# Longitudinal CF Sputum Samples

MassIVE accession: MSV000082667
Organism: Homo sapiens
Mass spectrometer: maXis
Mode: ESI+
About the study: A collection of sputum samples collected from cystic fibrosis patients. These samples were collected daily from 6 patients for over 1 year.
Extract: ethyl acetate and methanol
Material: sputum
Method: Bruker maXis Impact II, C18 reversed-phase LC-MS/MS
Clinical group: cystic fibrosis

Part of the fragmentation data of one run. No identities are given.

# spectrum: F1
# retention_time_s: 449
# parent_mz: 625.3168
         质荷比         相对强度
-------------------------
     123.036            6
     197.078            3
     331.951            3
     393.975            8
     415.976            3
     455.991            3
     475.989            8
     477.991            8
     540.006           17
     558.016            5
     622.031          100
     623.031           22

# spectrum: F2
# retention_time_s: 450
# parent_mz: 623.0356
         质荷比         相对强度
-------------------------
     123.075            9
     193.082            9
     195.100           13
     263.127           10
     267.105            8
     309.131           10
     331.949           15
     333.950            9
     351.961           15
     393.972           10
     413.977           19
     455.995           18
     457.989           11
     476.000           24
     477.991           23
     540.007          100
     558.014           40
     623.031           93

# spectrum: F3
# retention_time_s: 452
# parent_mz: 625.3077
         质荷比         相对强度
-------------------------
     137.056            4
     391.979            4
     393.975            4
     413.976            4
     475.994            5
     477.993            5
     540.008           19
     558.017            9
     622.030          100
     623.034           26

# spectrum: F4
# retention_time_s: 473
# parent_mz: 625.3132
         质荷比         相对强度
-------------------------
     181.082            5
     289.941            4
     331.953            4
     393.973            6
     413.978            4
     415.969            4
     475.999            5
     477.995            6
     540.006           15
     558.024            5
     622.030          100
     623.034           24

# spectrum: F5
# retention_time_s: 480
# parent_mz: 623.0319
         质荷比         相对强度
-------------------------
     113.059            9
     121.100           12
     137.056            9
     181.085           23
     237.114           10
     279.122           11
     290.931           10
     323.152           13
     325.159            9
     393.977           18
     415.972           11
     455.983           13
     457.977            9
     475.996           24
     477.991           28
     540.008           76
     558.020           33
     623.030          100

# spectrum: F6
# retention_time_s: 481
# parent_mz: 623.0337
         质荷比         相对强度
-------------------------
     137.059           16
     179.064           19
     181.084           18
     231.139           14
     237.108           21
     267.122           17
     309.135           19
     323.148           21
     393.968           42
     413.980           27
     455.997           15
     475.994           34
     477.988           68
     540.002          100
     541.006           19
     558.017           63
     623.034           98

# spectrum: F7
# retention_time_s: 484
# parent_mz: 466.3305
         质荷比         相对强度
-------------------------
      83.082            6
      97.095            5
      98.981           16
     109.097            8
     123.039           12
     142.022            5
     155.010            6
     207.100            6
     267.119            4
     292.300          100
     293.307           23
     294.308            4
     310.313           25
     311.312            5
     327.294            5
     361.276            5
     390.275            5
     464.308            8

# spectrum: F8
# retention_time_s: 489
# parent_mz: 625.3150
         质荷比         相对强度
-------------------------
     123.039           10
     137.055            5
     179.107            3
     209.077            3
     283.022            6
     323.150            7
     331.958            4
     351.961            3
     413.980            4
     475.992           10
     477.992            9
     540.006           18
     558.024            7
     622.031          100
     623.034           23

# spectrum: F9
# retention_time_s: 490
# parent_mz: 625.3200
         质荷比         相对强度
-------------------------
     123.039            9
     237.110            3
     307.153            4
     331.954            5
     337.131            3
     351.962            4
     373.978            3
     393.973            6
     475.997            5
     477.996            5
     540.008           20
     541.008            4
     558.018            8
     622.031          100
     623.034           22

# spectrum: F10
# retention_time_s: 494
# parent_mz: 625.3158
         质荷比         相对强度
-------------------------
     123.038            6
     123.077            4
     139.074            5
     181.088            6
     223.096            6
     309.128            5
     311.145            4
     351.962            5
     353.197            4
     393.964            5
     415.974            4
     455.989            4
     477.995            7
     540.010           22
     541.019            4
     558.015            5
     622.032          100
     623.035           16

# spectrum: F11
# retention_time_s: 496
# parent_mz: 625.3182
         质荷比         相对强度
-------------------------
     121.063            3
     123.041            4
     137.058            4
     163.076            5
     251.127            3
     323.148            4
     329.161            4
     351.176            4
     393.973            6
     475.997           10
     477.991            5
     540.003           17
     558.017           10
     622.030          100
     623.030           19

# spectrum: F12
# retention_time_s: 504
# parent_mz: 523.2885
         质荷比         相对强度
-------------------------
      85.097            6
      88.036           17
      98.981           17
     106.047            6
     109.096            5
     173.025            9
     184.072           37
     267.265            7
     279.123            9
     339.291            5
     341.306          100
     342.308           13
     354.304           12
     465.232            6

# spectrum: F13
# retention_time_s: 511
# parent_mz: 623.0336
         质荷比         相对强度
-------------------------
     121.099           15
     123.040           24
     195.099           14
     197.077           14
     211.097           17
     223.095           17
     279.120           17
     293.139           23
     321.203           15
     393.973           23
     413.972           16
     455.990           38
     475.993           21
     477.989           43
     478.987           18
     540.006           83
     558.026           43
     623.033          100

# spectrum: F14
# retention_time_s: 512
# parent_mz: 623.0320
         质荷比         相对强度
-------------------------
     109.099           18
     137.055           20
     181.079           13
     267.124           18
     279.120           18
     309.167           14
     323.149           14
     349.973           14
     393.973           22
     413.978           30
     415.974           31
     455.987           17
     475.997           24
     477.990           32
     540.006           75
     541.015           15
     558.017           38
     623.030          100

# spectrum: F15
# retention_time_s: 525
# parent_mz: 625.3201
         质荷比         相对强度
-------------------------
     123.040            6
     125.022            4
     181.080            4
     195.102            3
     225.073            3
     323.145            4
     331.947            4
     369.191            4
     393.971            8
     415.977            5
     455.987            5
     475.998            6
     477.994            7
     540.008           19
     541.010            5
     558.024           10
     622.030          100
     623.035           23

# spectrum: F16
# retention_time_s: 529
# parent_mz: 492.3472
         质荷比         相对强度
-------------------------
      81.066            4
      95.082            4
      96.083            4
      98.984            6
     121.098            4
     123.040           10
     155.010            7
     251.126            5
     320.334          100
     321.337           35
     322.337            4
     338.346           25
     339.348            9
     418.307            8
     419.314            5
     474.335            5
     492.343            6

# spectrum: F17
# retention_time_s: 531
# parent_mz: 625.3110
         质荷比         相对强度
-------------------------
     123.040            4
     137.056            4
     209.081            4
     279.125            4
     323.145            3
     331.949            3
     351.962            4
     373.972            4
     393.970            5
     413.975            6
     415.975            3
     456.001            4
     475.991            4
     477.991            4
     540.008           18
     558.014            4
     622.033          100
     623.024           22

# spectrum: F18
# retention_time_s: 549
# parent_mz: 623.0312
         质荷比         相对强度
-------------------------
     123.039           14
     137.058           21
     255.125           15
     267.126           11
     281.138           17
     295.114           10
     323.146           11
     331.956           18
     335.239           11
     393.988           10
     415.972           19
     455.988           11
     476.010           21
     477.991           43
     540.007          100
     541.017           13
     558.028           27
     623.035           72

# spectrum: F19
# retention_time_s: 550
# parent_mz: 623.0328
         质荷比         相对强度
-------------------------
     123.039           55
     137.057           17
     209.080           19
     223.090           17
     267.124           18
     327.140           15
     337.157           18
     349.196           18
     393.976           26
     413.981           20
     415.975           18
     455.990           19
     475.996           34
     477.992           64
     540.008           95
     558.005           36
     559.028           17
     623.032          100

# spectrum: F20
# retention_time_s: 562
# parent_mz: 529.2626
         质荷比         相对强度
-------------------------
      81.065           15
      97.060           18
     107.083           17
     109.098           19
     121.060           22
     121.098           23
     123.039          100
     123.080           18
     137.056           25
     163.072           15
     181.083           31
     193.083           22
     209.078           32
     221.115           18
     237.112           19
     267.122           21
     279.120           16
     341.305           20

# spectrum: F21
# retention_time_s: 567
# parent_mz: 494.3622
         质荷比         相对强度
-------------------------
      84.076            4
      98.981            3
     123.037            8
     123.078            4
     125.094            4
     209.077            5
     279.121            5
     307.154            4
     322.349          100
     323.352           33
     340.361           19
     420.329            5
     491.380            4

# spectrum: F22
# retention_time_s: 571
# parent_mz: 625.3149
         质荷比         相对强度
-------------------------
      99.041            6
     123.038           14
     179.073            5
     193.084            7
     209.077           11
     221.081            5
     221.116            5
     293.135            5
     323.148            6
     337.161            5
     341.160            9
     393.973            7
     415.977            5
     477.994           11
     540.006           17
     558.023            7
     622.031          100
     623.033           21

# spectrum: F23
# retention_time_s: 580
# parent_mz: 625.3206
         质荷比         相对强度
-------------------------
     123.038            7
     137.054            7
     181.081            4
     193.078            4
     209.079            6
     253.141            6
     293.124            4
     309.133            6
     323.187            6
     337.163            4
     367.167            4
     393.968            5
     475.997            6
     477.988            5
     540.008           18
     558.021            9
     622.031          100
     623.030           21

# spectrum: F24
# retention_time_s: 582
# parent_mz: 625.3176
         质荷比         相对强度
-------------------------
     113.057            5
     123.040           14
     137.059            8
     179.068            5
     195.099            5
     197.078            5
     209.078            7
     237.110            5
     279.119            8
     323.149           12
     341.154            5
     413.977            5
     455.992            5
     477.993            5
     540.003           22
     558.018            7
     622.029          100
     623.035           23

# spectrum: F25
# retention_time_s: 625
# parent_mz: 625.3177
         质荷比         相对强度
-------------------------
     123.040           12
     137.055           12
     193.084            6
     193.122            6
     195.098            9
     197.077            7
     221.115            9
     251.127            7
     255.119            7
     267.120            7
     279.157            7
     281.139            7
     339.178            9
     353.188            6
     477.990            8
     540.011           14
     622.029          100
     623.028           24

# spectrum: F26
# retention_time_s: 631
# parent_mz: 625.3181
         质荷比         相对强度
-------------------------
     123.037            9
     123.079            7
     123.115            7
     179.101            6
     181.085           11
     253.106            8
     311.147            8
     323.150            7
     325.166            6
     339.139            8
     393.968            6
     413.982            8
     455.993            9
     477.991            9
     540.008           20
     558.016            8
     622.030          100
     623.035           16

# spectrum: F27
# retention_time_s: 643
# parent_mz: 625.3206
         质荷比         相对强度
-------------------------
     123.039           18
     137.055            8
     165.051            7
     181.085           13
     193.083            9
     209.077           12
     211.092            7
     255.116            7
     265.104           10
     267.119            8
     307.152            8
     323.147            8
     393.979           10
     475.993            7
     477.982            8
     540.014           10
     622.031          100
     623.034           21

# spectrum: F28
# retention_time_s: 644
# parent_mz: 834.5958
         质荷比         相对强度
-------------------------
     184.073           67
     185.075            5
     224.238            8
     236.238           89
     237.244           19
     252.269           14
     253.106            6
     254.247           17
     264.270          100
     265.274           20
     282.279           20
     329.159            6
     462.469           10
     474.468           19
     475.473            6
     492.481           58
     493.480           24
     816.585            6

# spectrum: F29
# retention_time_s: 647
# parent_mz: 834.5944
         质荷比         相对强度
-------------------------
     123.042            5
     125.000            4
     137.054            8
     181.086            4
     184.072          100
     185.075            8
     211.091            4
     236.240           22
     251.128            4
     254.242            5
     255.116            4
     264.268           14
     339.142            4
     492.481            9
     493.481            5
     651.531            4
     653.552            4
     776.578            5

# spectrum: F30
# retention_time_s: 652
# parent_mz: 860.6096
         质荷比         相对强度
-------------------------
     184.073           43
     250.255           10
     262.255          100
     263.256           19
     280.265           19
     281.271            4
     500.485            8
     518.495           34
     519.497           10

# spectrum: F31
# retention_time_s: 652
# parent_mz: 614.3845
         质荷比         相对强度
-------------------------
     123.040            9
     126.052           12
     137.058            7
     138.053           78
     139.056            6
     144.063           14
     168.066           19
     181.080            6
     186.076            6
     204.085            9
     209.077            5
     252.269           14
     255.122            6
     264.270          100
     265.275           12
     282.278           15
     329.164            6
     520.508            6

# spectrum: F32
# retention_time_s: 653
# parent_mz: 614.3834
         质荷比         相对强度
-------------------------
     123.040            4
     126.053           13
     137.054            4
     138.053           70
     139.057            7
     144.065           11
     168.064           12
     186.077            8
     193.087            4
     197.078            3
     204.087            7
     209.079            3
     252.269           15
     264.269          100
     265.272           21
     282.282           16
     283.282            3
     520.510            6

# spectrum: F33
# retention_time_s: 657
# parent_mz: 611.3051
         质荷比         相对强度
-------------------------
     123.038           23
     126.052           17
     138.053           69
     168.064           23
     181.082           15
     193.084           10
     195.100            8
     223.093           10
     252.272           11
     253.105           10
     264.270          100
     265.275           15
     282.282           13
     293.138            8
     295.118            8
     295.158           10
     307.149            8
     323.147           11

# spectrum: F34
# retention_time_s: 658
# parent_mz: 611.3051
         质荷比         相对强度
-------------------------
     123.039           37
     137.055           11
     138.053           49
     168.063           10
     179.103            9
     181.083           19
     183.061           10
     193.084           10
     195.102           11
     197.075           10
     209.078           12
     252.268           14
     264.270          100
     265.270           22
     281.137            9
     293.172           10
     295.152           14
     325.161           14

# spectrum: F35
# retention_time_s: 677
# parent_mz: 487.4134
         质荷比         相对强度
-------------------------
     123.023            3
     123.039            4
     124.046            3
     139.071            3
     179.062            3
     181.088            3
     182.088            3
     195.097            3
     209.078            3
     221.112            4
     223.103            3
     237.111            3
     297.125            4
     399.323            3
     431.356            3
     485.266            3
     485.399           15
     487.414          100

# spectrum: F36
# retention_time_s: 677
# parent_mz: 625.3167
         质荷比         相对强度
-------------------------
     123.039           24
     137.055           12
     181.083           19
     193.084           13
     237.110           16
     249.147           10
     251.126           10
     267.125           15
     295.155           14
     309.166            9
     311.147           10
     323.150           12
     329.158           11
     369.196            9
     540.010           12
     558.016           11
     622.031          100
     623.036           34

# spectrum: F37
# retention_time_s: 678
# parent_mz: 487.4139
         质荷比         相对强度
-------------------------
     109.062            3
     109.099            4
     111.039            4
     122.030            3
     123.038            7
     123.078            3
     137.058            4
     177.090            4
     183.064            4
     195.101            4
     209.079            3
     211.095            3
     223.092            4
     251.123            4
     269.136            4
     354.200            3
     485.400           12
     487.413          100

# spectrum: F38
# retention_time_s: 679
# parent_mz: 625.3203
         质荷比         相对强度
-------------------------
     123.039           26
     137.058           11
     177.082            7
     179.105            7
     181.079           13
     193.082            9
     195.098            9
     209.074            9
     255.123            9
     263.128            7
     307.157            8
     323.150           10
     393.971            7
     477.990            9
     540.013           16
     558.027           10
     622.030          100
     623.034           24

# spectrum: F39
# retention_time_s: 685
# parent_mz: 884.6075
         质荷比         相对强度
-------------------------
      86.092            1
     109.095            1
     137.054            1
     139.076            1
     184.073           13
     185.079            1
     196.071            1
     197.079            1
     221.117            1
     237.112            2
     267.120            1
     365.108            1
     399.194            1
     409.184            1
     606.545            1
     627.544            1
     722.563            2
     884.608          100

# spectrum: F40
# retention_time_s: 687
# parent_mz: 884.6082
         质荷比         相对强度
-------------------------
     123.040            2
     137.057            2
     181.083            1
     184.072           12
     185.075            1
     197.077            1
     209.081            2
     223.095            1
     237.114            1
     253.105            1
     267.119            1
     283.019            2
     365.104            1
     443.232            1
     606.556            1
     722.543            2
     882.420            1
     884.607          100

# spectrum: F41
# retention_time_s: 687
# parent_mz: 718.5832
         质荷比         相对强度
-------------------------
     123.040           17
     137.054           12
     184.073          100
     195.101            7
     256.265           20
     264.271           29
     265.255           18
     282.278           48
     283.284            8
     300.290           51
     318.301           18
     329.161            8
     520.514           17
     538.522           89
     539.526           34
     540.522            9
     556.528           18
     557.533            9

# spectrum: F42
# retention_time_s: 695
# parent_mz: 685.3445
         质荷比         相对强度
-------------------------
      86.091            4
     123.040           16
     137.056           10
     181.083            7
     183.064            6
     184.073          100
     195.099            7
     196.066            4
     209.080            4
     211.093            5
     237.111            5
     253.108            5
     255.122            5
     267.126            5
     323.145            5
     329.164            5
     369.193            9
     385.183            6

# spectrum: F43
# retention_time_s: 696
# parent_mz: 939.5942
         质荷比         相对强度
-------------------------
     123.040            6
     137.051            4
     181.082            3
     184.074            4
     193.083            4
     195.101            4
     253.099            5
     255.124            4
     269.140            5
     415.179            7
     416.180            4
     471.236            4
     472.248            6
     527.304            8
     528.306            6
     661.400            4
     937.581            4
     939.596          100

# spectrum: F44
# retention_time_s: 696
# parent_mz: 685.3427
         质荷比         相对强度
-------------------------
     123.039           11
     124.998            6
     137.055           11
     181.083           10
     183.060            4
     184.072          100
     209.076            9
     223.093            6
     239.089            4
     251.124            4
     255.119            8
     281.142            4
     295.150            5
     323.148            5
     329.160            5
     383.206            4
     385.189            7
     397.185            7

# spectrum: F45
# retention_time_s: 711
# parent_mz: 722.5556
         质荷比         相对强度
-------------------------
     123.038            2
     137.056            2
     184.073           18
     185.078            1
     193.084            1
     211.095            1
     223.093            1
     237.109            1
     255.122            1
     265.108            2
     267.121            2
     295.149            1
     329.157            1
     361.271            1
     365.193            1
     381.191            2
     399.207            1
     722.555          100

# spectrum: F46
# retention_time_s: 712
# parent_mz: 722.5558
         质荷比         相对强度
-------------------------
     123.039            6
     137.056            2
     181.085            3
     184.072           21
     185.076            1
     193.083            2
     197.076            2
     209.078            2
     223.094            2
     237.109            1
     255.117            2
     293.142            1
     323.146            1
     325.161            1
     365.196            1
     419.207            2
     605.558            1
     722.556          100

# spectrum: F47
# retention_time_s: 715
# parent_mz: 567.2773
         质荷比         相对强度
-------------------------
     121.059           17
     123.039           28
     179.106           20
     181.083           17
     195.099           16
     209.080           18
     237.109           23
     265.102           17
     265.140           15
     267.122           17
     282.280           98
     283.277           15
     299.310           24
     309.327           23
     310.312          100
     311.316           19
     323.146           14
     327.339           16

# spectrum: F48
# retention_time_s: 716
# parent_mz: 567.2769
         质荷比         相对强度
-------------------------
     111.115            9
     121.059           11
     123.039           36
     193.085           10
     195.098            8
     209.077            9
     211.093            8
     251.131            9
     281.297           14
     282.282          100
     283.280           17
     299.308           10
     309.128            8
     309.165            8
     309.327            9
     310.313           96
     311.317           16
     327.339           14

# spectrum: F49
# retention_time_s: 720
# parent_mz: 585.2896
         质荷比         相对强度
-------------------------
     121.061           26
     123.038          100
     137.055           67
     179.065           27
     179.105           24
     181.084           69
     183.064           26
     221.114           46
     223.093           38
     237.111           45
     255.121           33
     295.154           34
     309.130           29
     313.161           28
     325.163           38
     329.160           27
     339.147           27
     529.459           31

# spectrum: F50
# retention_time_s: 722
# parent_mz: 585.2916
         质荷比         相对强度
-------------------------
     121.059           34
     123.039          100
     137.055          100
     181.080           64
     183.062           44
     195.101           40
     209.079           97
     223.097           36
     235.128           42
     237.111           98
     253.104           32
     255.120           81
     267.124           50
     269.137           35
     279.117           45
     281.138           40
     313.163           57
     329.158           64

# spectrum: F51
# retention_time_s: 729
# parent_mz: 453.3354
         质荷比         相对强度
-------------------------
     121.059            4
     123.039           11
     137.059            4
     165.051            3
     179.065            5
     187.036          100
     188.038           12
     191.067            4
     193.083            8
     195.097            4
     205.048            4
     209.079            6
     221.117            4
     223.092            4
     237.109            3
     249.141            3
     267.122            4
     453.329            7

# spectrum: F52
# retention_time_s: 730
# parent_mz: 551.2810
         质荷比         相对强度
-------------------------
     121.058           60
     123.038          100
     153.050           24
     181.080           39
     193.082           57
     195.101           23
     197.078           26
     219.142           22
     223.096           26
     235.134           31
     251.089           22
     251.128           30
     255.123           23
     279.123           24
     295.115           24
     309.168           26
     323.151           23
     365.190           23

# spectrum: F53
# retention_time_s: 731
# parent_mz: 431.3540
         质荷比         相对强度
-------------------------
      95.081           17
     135.078           10
     137.093           11
     139.072            9
     149.096           17
     151.075            9
     163.111           26
     165.089          100
     166.092           13
     177.090           18
     179.071            9
     191.106           31
     205.122           20
     219.136           13
     223.097           10
     233.153           11
     375.211           11
     429.377           19

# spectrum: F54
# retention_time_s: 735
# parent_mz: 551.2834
         质荷比         相对强度
-------------------------
     121.061           50
     123.041           81
     137.057           53
     179.071           52
     181.083           70
     191.067           61
     193.085           59
     195.102           61
     223.095           51
     237.109          100
     251.127          100
     263.128           62
     267.122           71
     295.113           80
     295.147           47
     307.155           69
     309.130           74
     309.172           59

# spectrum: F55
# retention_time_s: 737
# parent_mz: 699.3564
         质荷比         相对强度
-------------------------
     123.038          100
     137.056           71
     181.083           35
     184.074           47
     193.083           39
     195.099           34
     197.082           30
     209.077           37
     223.095           45
     235.130           35
     255.125           25
     329.159           39
     339.291           30
     341.159           38
     351.181           24
     381.160           25
     385.187           28
     697.579           27

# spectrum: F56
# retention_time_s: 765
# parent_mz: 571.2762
         质荷比         相对强度
-------------------------
     123.039          100
     137.057           71
     179.102           31
     181.081           59
     183.060           30
     193.084           31
     195.098           29
     209.078           66
     211.091           29
     221.116           30
     237.111           48
     255.124           27
     267.120           35
     311.146           40
     313.167           35
     323.147           34
     329.156           41
     569.489           41

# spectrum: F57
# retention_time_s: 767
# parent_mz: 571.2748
         质荷比         相对强度
-------------------------
     121.061           28
     123.039          100
     137.056           49
     179.069           21
     179.103           25
     181.082           47
     191.067           23
     193.084           35
     197.079           37
     209.079           44
     221.113           24
     237.110           22
     251.127           24
     255.121           35
     313.168           23
     323.148           22
     329.155           30
     569.489           46

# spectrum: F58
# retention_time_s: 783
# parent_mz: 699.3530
         质荷比         相对强度
-------------------------
     123.039           28
     137.055           20
     179.066           12
     181.084           16
     183.061           11
     184.073          100
     195.101           11
     209.079           22
     221.114           14
     237.109           17
     255.122           32
     267.121           11
     311.148           12
     323.151           13
     341.163           13
     397.187           15
     399.196           12
     697.603           14

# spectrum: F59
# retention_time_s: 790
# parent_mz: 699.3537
         质荷比         相对强度
-------------------------
     121.060            8
     123.039           28
     137.056           15
     181.083           14
     183.060           12
     184.072          100
     195.098           10
     209.079           14
     237.113           10
     251.093            8
     253.107           12
     255.117           14
     295.151            8
     329.155            9
     339.139            7
     341.158            7
     385.186           10
     697.628           11

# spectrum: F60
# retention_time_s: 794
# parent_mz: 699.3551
         质荷比         相对强度
-------------------------
     121.062            9
     123.041           35
     137.057           20
     181.080           12
     183.063           10
     184.074          100
     193.085           11
     195.099           10
     197.081           11
     237.109           10
     255.120           15
     267.123           13
     337.168           10
     339.292            8
     341.159           11
     369.189            9
     385.190            9
     697.607           13

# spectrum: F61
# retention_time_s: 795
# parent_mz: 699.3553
         质荷比         相对强度
-------------------------
     123.039           33
     137.055           18
     181.083           13
     183.065            9
     184.073          100
     197.077           12
     209.078           14
     211.092            9
     221.117            9
     223.097           10
     237.109           17
     253.105            9
     255.120           15
     267.122           11
     325.164           11
     329.162           10
     337.163            8
     697.612           11

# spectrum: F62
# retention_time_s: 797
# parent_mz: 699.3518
         质荷比         相对强度
-------------------------
     123.039           31
     137.057           12
     181.084           18
     183.062            8
     184.072          100
     193.082            9
     195.100           10
     197.077           13
     209.077           11
     221.115           13
     223.097            8
     237.111            9
     253.104           10
     255.121           16
     295.156            8
     313.165           11
     381.191           11
     697.613            9

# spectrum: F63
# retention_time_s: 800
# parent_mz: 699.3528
         质荷比         相对强度
-------------------------
     121.057           10
     123.041           22
     137.057           13
     179.070           11
     181.082           14
     183.063           10
     184.074          100
     193.085            8
     195.100           17
     197.077           10
     209.077           11
     211.093            9
     221.113           10
     237.112            8
     255.121           11
     267.121           12
     341.158           12
     385.188            9

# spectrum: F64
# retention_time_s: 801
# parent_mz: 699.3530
         质荷比         相对强度
-------------------------
     123.039           34
     137.056           20
     184.072          100
     193.080            9
     195.099            9
     197.077           12
     209.078           14
     223.095            9
     237.109           10
     251.128           11
     255.124           19
     267.121            9
     325.164           10
     339.142           12
     341.160           11
     369.187            9
     385.186            9
     697.645           12

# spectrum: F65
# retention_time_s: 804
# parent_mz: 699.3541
         质荷比         相对强度
-------------------------
     123.038           22
     137.058           12
     179.065            8
     181.086            9
     184.073          100
     185.074            6
     195.097            6
     197.078            9
     209.076           12
     211.095            8
     237.109           11
     251.125            7
     255.122           16
     293.140            6
     295.155            7
     381.189            8
     385.187            7
     399.205            6

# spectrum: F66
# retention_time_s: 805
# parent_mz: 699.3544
         质荷比         相对强度
-------------------------
     123.040           18
     137.057            8
     181.084           16
     184.073          100
     193.083           11
     197.076            8
     209.079            8
     223.096           11
     237.111            7
     255.121           17
     311.149            9
     323.148            7
     329.162            9
     339.148            7
     341.156            8
     385.181            7
     397.185            7
     697.575            7

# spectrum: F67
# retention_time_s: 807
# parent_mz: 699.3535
         质荷比         相对强度
-------------------------
     123.039           30
     137.054           12
     179.070            8
     181.084            9
     184.073          100
     195.100            8
     209.081            8
     223.097           10
     235.133            8
     237.112           10
     255.119           14
     267.119            8
     323.145            9
     329.166            9
     337.163            8
     385.177            9
     397.190           10
     697.652           10

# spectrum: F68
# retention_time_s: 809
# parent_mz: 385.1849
         质荷比         相对强度
-------------------------
     121.061           38
     123.039           77
     125.021           10
     135.078           11
     137.056           29
     165.051           10
     179.068           24
     179.106           20
     181.085           22
     183.063           39
     195.097           24
     197.079           15
     223.094           14
     237.111           14
     253.104           10
     255.121          100
     295.152           10
     383.201           15

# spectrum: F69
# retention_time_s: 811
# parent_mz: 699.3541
         质荷比         相对强度
-------------------------
     123.040           19
     137.056           13
     163.072           10
     181.082           11
     184.073          100
     193.083           14
     209.077            9
     237.114           10
     251.129            8
     253.104            9
     255.121            9
     267.121           11
     311.146            9
     313.166            8
     381.191            9
     383.207            8
     385.185            8
     697.605            8

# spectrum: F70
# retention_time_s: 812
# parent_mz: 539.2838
         质荷比         相对强度
-------------------------
     123.039           18
     137.056            6
     181.082            6
     193.083            5
     209.079            6
     237.111            5
     251.123            7
     267.121            6
     279.119            4
     281.297           12
     282.281          100
     283.284           25
     293.174            5
     295.115            4
     295.152            6
     299.308           15
     300.309            5
     537.294            4

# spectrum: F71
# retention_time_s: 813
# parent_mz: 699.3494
         质荷比         相对强度
-------------------------
     123.039           25
     137.052            9
     177.086            8
     179.068           10
     181.083           15
     183.065            9
     184.072          100
     195.095            9
     221.114            9
     223.098            8
     237.110           11
     255.122           12
     267.120            8
     295.155            9
     329.161            9
     341.159           11
     355.172            8
     385.184            8

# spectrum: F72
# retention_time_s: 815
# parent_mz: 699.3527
         质荷比         相对强度
-------------------------
     123.039           26
     137.056           15
     181.082           12
     184.073          100
     193.085           13
     209.078           12
     211.096            8
     221.116            7
     237.109            8
     255.123           20
     311.147            8
     325.166            8
     329.159           11
     341.156            7
     381.188           11
     383.211            7
     385.186           12
     697.610            7

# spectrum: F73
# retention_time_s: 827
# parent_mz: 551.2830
         质荷比         相对强度
-------------------------
     123.040          100
     137.055           60
     163.070           39
     181.081           44
     193.084           59
     207.100           53
     221.115           42
     223.094           54
     235.136           52
     237.110           62
     249.112           66
     249.149           53
     251.124           42
     279.121           43
     293.133           41
     295.156           53
     309.126           44
     551.284           45

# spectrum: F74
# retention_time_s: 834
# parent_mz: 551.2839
         质荷比         相对强度
-------------------------
     121.060           37
     123.039          100
     137.053           42
     177.087           22
     181.084           37
     193.085           64
     209.077           27
     221.117           20
     235.131           20
     237.109           22
     251.126           53
     255.123           21
     265.110           21
     265.141           24
     279.122           44
     295.148           50
     309.172           38
     349.164           22

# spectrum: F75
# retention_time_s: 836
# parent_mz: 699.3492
         质荷比         相对强度
-------------------------
     123.040           13
     137.054           12
     179.103            7
     181.087            6
     184.073          100
     185.075            7
     193.085            7
     197.076            8
     209.081           10
     237.107            6
     255.121            8
     267.123            7
     281.142            6
     283.116            8
     295.153            6
     341.156           11
     381.191            9
     385.188            7
